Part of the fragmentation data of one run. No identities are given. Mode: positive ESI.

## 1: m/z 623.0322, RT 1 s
mz,intensity
289.925,5
331.939,9
351.948,8
353.944,4
393.959,17
413.967,10
415.963,11
455.981,17
475.986,17
477.983,33
478.981,4
540.003,83
541.005,8
558.014,31
623.032,100

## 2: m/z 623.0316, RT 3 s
mz,intensity
289.925,5
331.938,9
351.947,7
353.942,4
393.960,17
413.967,13
415.963,12
455.980,14
457.973,4
475.988,17
477.983,33
540.003,90
541.007,8
558.013,32
623.031,100

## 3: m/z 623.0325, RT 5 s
mz,intensity
289.926,5
331.941,10
333.935,4
351.945,6
353.941,5
393.959,20
413.968,12
415.963,13
455.980,18
457.979,5
475.987,21
477.983,36
540.003,88
541.005,11
558.014,34
559.018,5
623.032,100

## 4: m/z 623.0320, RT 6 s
mz,intensity
289.926,5
331.939,11
351.946,7
353.943,5
393.960,19
395.955,5
413.968,14
415.963,10
455.980,20
457.976,5
475.988,20
477.983,35
478.984,4
540.003,86
541.005,11
558.015,30
623.032,100

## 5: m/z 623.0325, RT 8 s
mz,intensity
289.925,4
331.939,9
351.947,5
353.942,4
393.960,16
413.968,10
415.964,11
455.979,14
457.977,4
475.988,16
477.983,31
478.987,4
540.002,84
541.005,9
558.014,27
559.014,4
623.032,100

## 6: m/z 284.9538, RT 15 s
mz,intensity
70.012,7
83.996,5
84.033,4
95.015,5
98.017,10
104.947,8
110.028,33
115.043,9
119.962,6
120.926,44
122.924,4
129.063,5
130.055,4
136.039,7
138.052,4
139.014,21
139.051,4
155.052,5
156.045,7
158.060,4
164.897,6
175.087,8
181.067,81
182.074,6
191.052,4
202.945,4
208.080,12
209.065,100
209.101,11
210.069,4
225.108,4
226.096,12
227.077,4
251.091,13
252.090,4
268.118,10

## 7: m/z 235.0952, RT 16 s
mz,intensity
70.013,6
80.995,3
82.003,10
83.011,6
92.998,5
110.029,100
111.031,6
120.999,4
137.033,3
138.029,2
149.036,3
154.039,6
162.069,13
166.028,5
207.097,7
217.083,7
235.096,54

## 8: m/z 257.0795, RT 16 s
mz,intensity
70.013,15
83.012,10
83.995,8
84.032,47
86.047,13
98.015,26
98.930,8
99.017,9
104.010,9
110.029,85
116.943,9
123.015,7
125.031,38
126.034,13
127.049,16
129.063,34
130.012,7
130.048,23
140.032,9
147.076,20
155.049,29
156.044,18
167.085,31
168.088,30
173.982,6
175.063,8
176.035,100
177.035,9
181.066,15
195.084,51
196.088,99
197.090,13
199.079,19
223.120,6
255.141,19
257.079,33

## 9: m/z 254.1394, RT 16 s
mz,intensity
70.013,5
98.015,13
110.028,8
122.056,3
125.031,23
154.038,3
156.042,2
166.101,3
167.085,36
168.087,4
190.032,3
194.101,11
195.084,100
196.088,11
254.140,11

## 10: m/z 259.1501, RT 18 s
mz,intensity
70.013,5
83.012,4
83.996,12
84.032,100
85.036,5
86.048,25
98.931,3
102.011,9
110.028,56
127.047,3
129.063,50
130.011,6
130.048,45
131.050,4
147.040,3
147.077,31
152.109,2
154.089,3
155.058,11
156.043,17
157.064,6
176.037,2
176.048,2
181.067,6
195.084,4
197.137,10
199.081,4
208.081,3
215.113,7
222.099,3
240.111,6
241.095,4
243.112,3
244.142,2
249.076,3
257.079,28

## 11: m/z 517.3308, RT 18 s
mz,intensity
84.032,35
101.063,7
110.028,18
129.063,87
130.048,11
130.065,6
147.077,27
155.059,30
156.043,24
175.059,7
195.085,6
197.137,24
213.098,9
214.165,11
215.113,5
224.152,7
235.096,16
240.112,15
242.163,8
243.110,6
244.143,18
249.076,11
253.109,29
258.124,62
259.126,10
266.105,22
276.136,57
277.139,9
315.186,6
331.145,5
353.205,8
364.149,6
371.218,17
389.229,30
390.232,8
517.331,100

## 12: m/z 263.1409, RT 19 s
mz,intensity
70.013,3
80.995,4
83.012,3
83.995,6
84.032,26
85.036,3
86.049,61
87.052,3
92.999,3
110.028,84
111.031,5
122.031,100
123.034,3
129.063,21
130.011,6
130.048,8
132.063,70
133.069,4
138.030,5
144.012,37
147.041,4
147.076,9
155.059,3
156.042,7
157.099,3
166.029,3
178.103,20
221.078,3
223.131,21
231.101,16
232.104,3
244.145,6
249.076,6
249.113,8
251.129,5
257.141,3

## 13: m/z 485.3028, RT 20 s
mz,intensity
70.013,4
84.032,3
86.048,20
129.063,10
130.048,6
131.080,21
147.077,21
181.067,3
208.074,7
209.068,2
209.101,2
214.129,4
225.099,6
226.131,11
242.127,12
244.143,100
245.146,15
254.139,3
354.200,8
355.186,15
356.188,3
372.212,3
485.304,15

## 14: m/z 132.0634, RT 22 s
mz,intensity
69.017,7
70.014,7
80.995,6
82.003,6
83.011,7
84.033,9
85.036,4
86.048,100
86.087,3
87.053,4
92.998,8
95.018,4
104.013,3
110.029,13
111.979,12
130.026,3

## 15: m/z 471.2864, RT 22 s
mz,intensity
70.013,5
84.032,5
110.028,5
129.063,18
130.011,6
147.041,32
148.044,2
166.029,2
183.119,3
210.134,2
227.079,8
235.096,48
236.098,6
244.107,100
245.110,13
254.140,4
343.184,2
471.286,6

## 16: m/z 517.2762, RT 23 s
mz,intensity
70.013,5
84.032,5
101.063,2
127.047,20
129.063,16
130.048,7
141.066,5
147.077,24
155.057,2
169.065,5
173.097,4
175.059,40
176.062,4
203.058,32
204.061,3
209.102,2
226.131,13
244.143,100
245.146,14
253.107,2
254.138,3
255.088,2
258.124,3
274.103,5
276.135,2
315.187,22
316.191,5
446.236,3
517.276,34

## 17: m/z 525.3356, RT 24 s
mz,intensity
70.013,4
110.029,2
126.016,3
129.063,3
130.047,2
147.077,8
157.100,10
185.099,4
195.085,4
226.130,6
244.143,65
245.147,8
254.139,3
323.193,2
341.205,100
342.208,21
343.211,3
522.264,3
525.336,8

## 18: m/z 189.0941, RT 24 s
mz,intensity
70.013,4
80.998,2
83.011,4
84.032,27
85.039,3
86.049,100
87.053,4
92.998,4
98.930,2
110.029,11
116.030,3
120.040,8
129.063,2
130.048,3
160.078,4
175.089,2

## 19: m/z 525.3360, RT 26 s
mz,intensity
70.013,5
86.048,2
126.015,3
129.064,4
130.047,2
147.077,9
157.100,10
185.098,5
195.084,4
213.097,2
226.131,6
244.143,62
245.147,9
251.128,2
254.139,2
275.130,2
323.193,2
341.205,100
342.208,20
343.210,3
522.264,5
523.267,2
525.336,8

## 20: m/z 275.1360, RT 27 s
mz,intensity
70.013,11
84.032,9
86.048,5
91.007,22
92.011,2
107.006,2
110.028,3
118.024,3
119.008,26
120.012,2
127.047,3
129.063,43
130.068,3
136.038,100
137.041,9
147.008,7
173.097,10
187.078,69
188.081,6
200.112,2
216.117,3

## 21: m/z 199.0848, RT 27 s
mz,intensity
70.012,5
83.011,6
84.033,3
86.048,10
92.998,5
95.014,3
98.931,3
110.028,100
111.031,5
120.039,3
125.031,3
132.920,3
138.030,2
150.933,4
153.068,12
156.043,5
166.028,4
178.103,5
181.076,4

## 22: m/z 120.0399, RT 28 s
mz,intensity
76.988,16
77.994,4
80.984,3
91.007,52
92.010,6
93.023,4
95.003,9
102.002,10
103.010,100
104.013,14
105.000,23
106.005,2
117.016,3
118.024,8
120.040,16

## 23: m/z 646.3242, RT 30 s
mz,intensity
102.011,2
104.009,10
129.063,8
141.066,2
147.077,12
155.049,2
156.042,3
169.064,2
173.061,9
183.047,3
201.059,40
202.062,3
203.059,3
226.130,11
244.143,100
245.146,13
253.107,3
269.087,5
314.101,11
315.187,20
316.190,3
332.113,25
333.116,5
397.155,4
403.155,6
446.237,4
517.279,2
628.311,5
646.324,85

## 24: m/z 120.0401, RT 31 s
mz,intensity
64.984,4
76.989,17
77.996,2
80.986,5
91.008,42
92.010,6
93.023,3
95.003,8
102.002,9
103.010,100
104.012,7
105.001,19
106.007,2
118.025,5
120.040,17

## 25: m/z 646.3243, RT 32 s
mz,intensity
84.032,2
104.009,9
129.063,8
130.047,2
141.066,2
147.077,12
155.047,2
156.043,3
169.065,3
173.061,9
175.059,2
183.047,4
201.060,35
202.063,4
203.059,3
226.131,11
244.143,100
245.146,13
253.109,3
269.087,4
314.101,10
315.187,19
316.188,3
332.113,25
333.116,3
397.156,3
403.155,7
446.236,4
580.308,2
628.313,5
644.309,4
646.324,79

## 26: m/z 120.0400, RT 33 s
mz,intensity
76.988,18
80.983,3
91.007,59
92.011,8
93.022,3
95.004,9
102.001,11
103.010,100
104.013,14
105.001,28
106.003,6
117.015,5
118.023,18
120.039,18

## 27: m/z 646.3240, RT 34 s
mz,intensity
84.032,3
104.009,10
129.063,9
130.047,3
141.066,2
147.077,13
156.042,4
169.066,3
173.061,9
183.047,3
201.059,37
202.063,3
203.059,3
226.130,11
238.096,3
244.107,2
244.143,100
245.146,13
253.108,5
269.087,7
304.115,2
314.102,10
315.187,19
316.187,4
330.098,5
332.113,23
333.116,5
364.150,2
397.155,4
403.155,6
446.237,4
580.306,6
581.308,2
628.315,4
644.309,9
646.323,73

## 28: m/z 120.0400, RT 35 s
mz,intensity
76.988,21
80.983,3
91.006,52
95.004,8
96.007,4
102.003,14
103.010,100
104.011,6
105.001,23
107.027,3
118.023,12
120.038,22

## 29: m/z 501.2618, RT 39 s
mz,intensity
70.013,8
86.048,14
87.007,4
116.029,4
129.063,3
136.038,3
157.100,69
158.102,6
167.049,5
184.077,6
185.062,3
185.099,32
186.101,3
195.048,6
203.075,100
204.078,11
212.077,8
213.060,3
228.110,6
241.060,24
242.062,3
244.107,3
254.136,3
256.108,3
279.115,4
282.090,4
282.127,4
283.074,40
284.078,5
299.118,7
299.154,14
300.102,17
300.156,3
317.130,19
318.133,3
441.190,6

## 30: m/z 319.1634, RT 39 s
mz,intensity
70.013,12
72.029,9
83.995,6
84.032,40
86.048,49
87.991,4
102.011,5
104.009,7
110.028,64
111.032,5
116.029,19
128.068,7
129.064,54
130.030,5
130.067,4
136.039,6
156.043,61
157.045,6
173.097,100
174.100,9
175.060,6
185.135,17
187.078,4
187.114,7
197.136,11
201.096,7
209.069,4
215.113,10
216.117,4
219.107,4
226.095,7
231.100,9
240.113,6
244.107,5
266.141,5
284.154,7

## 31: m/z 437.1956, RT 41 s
mz,intensity
70.013,16
84.032,3
110.028,4
120.040,2
129.063,6
136.038,75
137.041,8
156.043,2
203.075,100
204.079,10
207.086,23
208.089,4
235.088,4
244.107,2
244.142,3
322.172,4

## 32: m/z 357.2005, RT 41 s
mz,intensity
70.013,19
83.996,5
84.032,13
86.048,19
110.028,14
115.044,3
116.030,5
120.041,3
129.063,23
130.011,25
130.048,7
131.079,3
136.038,6
141.066,28
147.041,64
147.078,7
148.044,5
156.043,5
169.066,5
183.119,10
189.056,3
211.082,16
211.118,5
226.095,5
227.078,20
243.020,4
244.107,100
245.110,12
263.071,3
275.072,8
285.035,3
293.083,7
303.047,8
315.047,3
317.087,3
357.201,9

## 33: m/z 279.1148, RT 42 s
mz,intensity
70.013,7
91.007,21
110.028,3
116.029,27
118.024,2
119.008,21
120.041,2
136.038,100
137.042,8

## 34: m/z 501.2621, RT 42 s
mz,intensity
70.013,7
86.049,15
87.007,4
129.063,2
136.039,2
139.050,2
147.041,3
157.100,71
158.103,7
167.048,4
184.079,5
185.063,3
185.099,32
186.102,4
187.078,2
195.048,6
203.075,100
204.079,10
212.077,7
213.062,4
228.110,6
241.059,26
242.063,3
244.107,6
256.107,3
282.090,4
282.126,5
283.074,38
284.077,5
299.119,7
299.154,14
300.102,15
301.106,3
317.130,16
318.134,3
441.192,6

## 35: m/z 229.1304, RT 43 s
mz,intensity
69.018,9
70.013,84
71.017,4
72.029,7
83.012,2
83.996,3
84.032,17
86.048,100
87.050,3
110.029,19
116.029,45
120.040,9
125.031,4
129.064,6
130.048,5
136.038,4
141.066,2
147.076,3
156.042,4
181.067,11
183.122,2

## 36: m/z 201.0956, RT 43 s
mz,intensity
59.991,3
70.013,12
71.901,6
83.011,12
83.996,4
84.032,19
84.992,8
86.048,84
87.053,4
92.997,7
95.015,4
98.930,97
99.014,3
103.009,7
105.026,22
108.037,3
110.029,100
111.033,5
112.994,11
114.050,13
116.945,60
120.040,5
125.032,3
126.052,11
128.068,20
130.026,11
134.959,41
137.069,4
141.064,8
142.026,5
152.973,18
153.069,12
156.043,8
159.057,5
173.098,9
201.097,6

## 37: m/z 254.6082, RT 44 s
mz,intensity
70.013,6
83.011,5
83.996,20
84.033,8
86.048,11
92.999,4
95.013,2
98.015,5
110.029,89
111.032,7
120.040,17
121.043,2
125.032,10
129.063,7
130.049,2
136.041,3
138.029,2
141.028,2
143.082,6
150.934,4
155.941,3
156.042,9
166.029,4
166.054,3
166.101,2
167.086,17
178.104,2
181.077,3
194.101,8
195.085,100
196.088,10
209.077,4
227.090,16
231.101,4
234.105,2
235.098,3

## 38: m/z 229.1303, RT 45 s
mz,intensity
69.017,7
70.013,43
72.029,19
83.997,2
84.032,24
84.991,22
86.048,100
87.053,3
91.007,3
92.998,3
96.035,13
110.028,20
112.993,6
113.065,55
114.068,5
116.029,56
117.034,3
119.009,2
120.041,3
124.036,3
129.064,7
130.027,2
130.048,5
132.063,2
136.037,4
141.066,78
142.068,9
147.079,2
156.042,2
169.065,11
211.082,11
212.084,2

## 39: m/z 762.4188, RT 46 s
mz,intensity
101.026,6
129.063,20
136.038,22
181.067,16
215.113,14
239.127,38
240.112,43
241.114,5
257.103,8
257.140,47
258.143,7
264.113,5
275.083,8
292.112,52
293.114,9
309.139,5
343.221,19
344.224,3
351.154,4
358.159,5
367.197,5
368.182,8
385.209,6
392.182,3
403.152,6
420.179,41
421.182,10
454.261,3
471.286,9
531.253,7
532.257,2
548.280,20
549.282,6
645.338,3
745.393,2
762.419,100

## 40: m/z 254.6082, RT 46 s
mz,intensity
70.013,4
83.995,5
84.033,9
86.049,4
98.014,5
103.008,2
110.028,41
111.033,3
120.040,21
121.044,2
125.032,9
129.064,6
130.047,2
132.919,3
136.038,4
147.077,2
148.075,4
150.934,3
155.940,3
156.043,8
166.055,5
167.085,20
173.953,4
175.090,3
183.118,2
194.100,11
195.084,100
196.088,12
197.098,2
227.089,3
231.102,4
234.110,2
235.097,3
237.111,4
252.130,2

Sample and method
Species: Paenibacillus peoriae
Mass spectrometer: impact HD
Extract: methanol
Medium: DSMZ medium 535
Setting: growth temperature 30 C
Strain: DSM 8320
Dataset: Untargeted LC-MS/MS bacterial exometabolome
